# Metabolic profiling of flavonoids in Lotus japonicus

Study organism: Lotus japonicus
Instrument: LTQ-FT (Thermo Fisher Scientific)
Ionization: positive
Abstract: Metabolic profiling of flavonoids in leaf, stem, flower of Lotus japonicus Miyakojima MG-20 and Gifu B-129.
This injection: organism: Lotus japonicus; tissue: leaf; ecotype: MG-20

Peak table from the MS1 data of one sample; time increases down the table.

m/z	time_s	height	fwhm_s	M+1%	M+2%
813.992	3329	1.6e4	13	-	-
1119.721	3331	1.6e4	5	-	-
842.373	3331	1.4e4	11	-	-
376.037	3332	5.0e4	3	-	-
1361.255	3332	1.4e4	15	103	-
405.458	3334	1.5e4	8	-	-
405.458	3342	1.7e4	9	-	-
550.847	3343	1.7e4	11	36	-
818.916	3344	1.8e4	5	-	-
405.459	3345	1.5e4	6	-	-
812.989	3346	5.0e4	93	-	-
674.129	3346	2.3e4	19	-	-
820.977	3346	2.2e4	19	-	-
1118.717	3347	7.2e4	4	65	-
478.984	3350	6.6e4	2	-	-
1361.254	3350	2.1e4	12	-	-
1101.651	3351	2.6e4	16	-	-
1164.617	3351	2.4e4	10	-	-
550.847	3351	2.3e4	8	-	-
1361.757	3351	1.5e4	18	-	-
1104.701	3351	1.5e4	16	-	-
816.960	3351	1.4e4	11	-	-
818.954	3352	2.8e4	5	-	-
610.265	3354	4.8e4	3	-	-
405.207	3356	2.1e4	47	-	-
818.957	3356	3.5e4	2	-	-
1360.754	3357	1.3e4	8	-	-
478.985	3357	7.1e4	3	-	-
482.982	3359	3.4e4	3	-	-
405.458	3360	1.7e4	13	-	-
550.848	3361	1.7e4	24	-	-
540.613	3362	2.3e4	2	-	-
841.874	3362	1.7e4	6	-	-
818.957	3364	2.7e4	3	-	-
816.963	3365	6.5e4	3	-	-
307.999	3369	6.3e4	3	-	-
1360.754	3369	1.3e4	5	-	-
308.000	3377	1.3e4	8	-	-
405.458	3377	1.7e4	20	-	-
611.285	3378	1.7e4	4	-	-
